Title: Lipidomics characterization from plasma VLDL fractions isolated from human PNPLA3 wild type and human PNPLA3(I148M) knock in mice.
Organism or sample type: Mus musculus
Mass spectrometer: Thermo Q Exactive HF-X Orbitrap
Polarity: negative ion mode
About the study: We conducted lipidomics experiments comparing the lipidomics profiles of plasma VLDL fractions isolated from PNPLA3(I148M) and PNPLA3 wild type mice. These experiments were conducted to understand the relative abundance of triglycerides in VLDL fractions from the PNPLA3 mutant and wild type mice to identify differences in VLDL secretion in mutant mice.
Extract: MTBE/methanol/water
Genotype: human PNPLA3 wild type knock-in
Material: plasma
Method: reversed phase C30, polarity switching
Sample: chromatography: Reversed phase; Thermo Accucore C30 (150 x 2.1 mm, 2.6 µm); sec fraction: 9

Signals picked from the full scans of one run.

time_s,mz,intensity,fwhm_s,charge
1230,529.4717,7.9e4,5,-
1230,466.9447,6.7e4,12,-
1231,641.5974,8.3e4,22,-
1231,522.9117,7.3e4,11,-
1231,400.1083,7.0e4,5,-
1232,467.9478,9.4e4,17,-
1232,995.8803,9.3e4,4,-
1232,371.1688,7.2e4,31,-
1233,458.8947,8.9e4,16,-
1233,247.7944,8.4e4,8,-
1233,331.1128,8.3e4,22,-
1234,456.8980,9.9e4,22,-
1234,247.0941,9.0e4,13,-
1234,756.9458,7.4e4,8,-
1235,680.6653,7.0e4,8,-
1235,262.1237,6.4e4,5,-
1235,249.2136,9.1e4,9,-
1236,375.1645,7.8e4,5,-
1236,315.1426,7.3e4,18,-
1237,506.8722,1.0e5,19,-
1237,267.0106,6.5e4,18,-
1237,239.0737,6.4e4,6,-
1238,245.9889,9.9e4,19,-
1238,248.8303,9.6e4,11,-
1238,317.9656,9.1e4,19,-
1239,249.0232,1.3e5,33,-
1239,266.9107,9.1e4,10,-
1239,346.8719,8.8e4,10,-
1240,736.5864,1.1e5,45,-
1240,514.8942,9.7e4,17,-
1240,403.1587,7.3e4,7,-
1241,224.9431,1.2e5,7,-
1241,315.0819,1.1e5,53,-
1241,626.5804,8.6e4,6,-
1241,372.1270,7.7e4,17,-
1241,384.0836,7.6e4,20,-
1242,243.0603,1.1e5,56,-
1242,780.7527,6.7e4,6,-
1244,618.8675,9.4e4,15,-
1244,426.9511,9.0e4,10,-
1244,227.1152,7.8e4,9,-
1245,224.9411,1.9e5,98,-
1245,236.1056,1.1e5,58,-
1245,542.8549,9.6e4,24,-
1245,203.0205,8.7e4,21,-
1247,497.4401,9.0e4,15,-
1247,315.1035,8.0e4,5,-
1247,727.6482,7.1e4,5,-
1247,400.1090,6.6e4,12,-
1247,325.0342,6.5e4,7,-
1247,472.9121,5.9e4,8,-
1248,227.0283,1.2e5,22,-
1248,358.0863,1.0e5,133,-
1248,250.1603,8.9e4,22,-
1248,327.0925,6.7e4,7,-
1249,594.5920,8.8e4,8,-
1249,494.8528,6.9e4,7,-
1249,709.6458,1.4e5,45,-
1249,344.0910,1.3e5,16,-
1249,361.1487,9.2e4,7,-
1249,490.8589,9.1e4,14,-
1249,208.0726,7.2e4,6,-
1249,501.4407,7.0e4,11,-
1250,384.0838,1.3e5,12,-
1250,586.8383,1.2e5,77,-
1250,486.9523,8.9e4,16,-
1250,286.0271,7.4e4,9,-
1251,253.0893,8.1e4,6,-
1251,372.1269,7.2e4,11,-
1251,429.3576,6.8e4,7,-
1252,460.8920,7.8e4,7,-
1252,548.8827,7.0e4,7,-
1252,504.8786,5.9e4,12,-
1253,492.8566,1.2e5,10,-
1253,649.6514,1.0e5,33,-
1253,212.9878,7.7e4,33,-
1253,677.6831,7.0e4,5,-
1253,301.5250,6.6e4,13,-
1254,656.8863,1.2e5,27,-
1254,538.5297,9.2e4,7,-
1254,274.9768,8.9e4,11,-
1254,262.0753,6.2e4,6,-
1255,608.6081,1.0e5,13,-
1255,346.8724,8.4e4,4,-
1255,257.1256,8.0e4,11,-
1255,203.0207,7.1e4,6,-
1255,402.8854,6.2e4,10,-
1255,365.1356,5.6e4,10,-
1255,331.1131,1.0e5,18,-
1255,341.1084,5.4e4,8,-
1256,385.1347,1.0e5,15,-
1256,604.8514,9.6e4,16,-
1256,342.0535,8.8e4,17,-
1256,400.1086,7.8e4,10,-
1256,715.6139,7.5e4,11,-
1257,798.6072,1.2e5,24,-
1257,622.6236,1.0e5,5,-
1258,224.9375,1.2e5,11,-
1258,248.8263,8.6e4,10,-
1259,315.1036,8.9e4,9,-
1259,255.1101,7.1e4,10,-
1259,304.1268,7.0e4,5,-
1260,249.2133,1.3e5,63,-
1260,228.9054,1.2e5,30,-
1260,568.8917,1.1e5,23,-
1260,439.8892,8.6e4,7,-
1261,737.5817,1.1e5,62,-
1261,654.6117,9.7e4,20,-
1261,514.8940,8.7e4,8,-
1261,201.1130,7.0e4,10,-
1262,278.1110,1.1e5,150,-
1262,315.1425,7.9e4,18,-
1262,763.7559,6.7e4,6,-
1263,622.8617,1.0e5,10,-
1263,427.1565,9.6e4,12,-
1263,793.6300,8.4e4,25,-
1263,697.6620,7.1e4,4,-
1263,710.6501,6.7e4,6,-
1263,341.1585,6.6e4,16,-
1263,663.6671,1.1e5,12,-
1263,608.8463,1.1e5,8,-
1264,574.8845,1.1e5,8,-
1264,566.5606,1.1e5,74,-
1264,269.1401,8.7e4,18,-
1264,863.8447,8.5e4,11,-
1264,618.8684,7.9e4,8,-
1264,279.0098,7.1e4,9,-
1267,249.0232,8.7e4,10,-
1267,578.8696,8.1e4,6,-
1268,250.9808,1.0e5,43,-
1268,266.9103,1.0e5,11,-
1269,303.1318,8.7e4,11,-
1269,255.1095,6.6e4,6,-
1270,556.8717,1.3e5,14,-
1270,249.2198,1.0e5,20,-
1270,371.9020,9.0e4,15,-
1270,503.9071,8.6e4,6,-
1270,439.8893,8.4e4,6,-
1270,504.8784,7.0e4,5,-
1270,301.5255,6.8e4,26,-
1271,521.9146,1.9e5,14,-
1271,273.1207,1.2e5,39,-
1271,362.9415,9.2e4,11,-
1271,239.1294,9.1e4,22,-
1271,854.9618,8.2e4,11,-
1271,484.9553,1.9e5,38,-
1271,414.1249,1.8e5,10,-
1271,540.8585,1.8e5,24,-
1271,204.9701,1.3e5,17,-
1271,386.1300,1.1e5,102,-
1271,542.8552,9.8e4,28,-
1271,490.8588,9.7e4,20,-
1271,244.1067,9.5e4,65,-
1271,237.0876,6.8e4,15,-
1271,443.3735,6.6e4,9,-
1271,231.0485,6.1e4,11,-
1272,248.9380,1.8e5,10,-
1272,250.1600,9.6e4,24,-
1272,315.1036,9.3e4,15,-
1272,249.1162,9.0e4,19,-
1272,472.9117,8.1e4,14,-
1272,312.9191,7.9e4,6,-
1272,246.1211,7.0e4,15,-
1272,534.9296,6.7e4,8,-
1272,205.0520,6.0e4,9,-
1273,466.9450,1.5e5,38,-
1273,458.8949,1.3e5,27,-
1273,522.9115,1.1e5,38,-
1273,286.0272,1.1e5,17,-
1273,697.6610,1.0e5,10,-
1273,426.9853,1.0e5,35,-
1273,506.8725,9.9e4,22,-
1273,510.8824,9.9e4,14,-
1273,346.9976,9.5e4,6,-
1273,202.9179,9.2e4,19,-
1273,262.9897,8.1e4,16,-
1273,572.8223,7.8e4,11,-
1273,356.9788,6.9e4,10,-
1274,287.0696,1.6e5,99,-
1274,467.9480,1.2e5,17,-
1274,709.6741,1.1e5,18,-
1274,489.9303,7.4e4,5,-
1274,227.0927,7.0e4,11,-
1275,514.9217,1.2e5,48,-
1275,264.9345,1.2e5,82,-
1275,508.8944,1.2e5,18,-
1275,241.0947,1.1e5,47,-
1275,285.9674,1.0e5,19,-
1275,249.1202,9.6e4,11,-
1275,247.7949,9.1e4,46,-
1275,534.8678,7.3e4,5,-
1276,446.9065,1.3e5,56,-
1276,609.5856,1.3e5,52,-
1276,248.8284,1.2e5,13,-
1276,737.7028,1.2e5,24,-
1276,367.9073,1.1e5,24,-
1276,221.1546,1.1e5,12,-
1276,486.9521,1.1e5,18,-
1276,535.9353,7.3e4,11,-
1276,568.5406,7.1e4,7,-
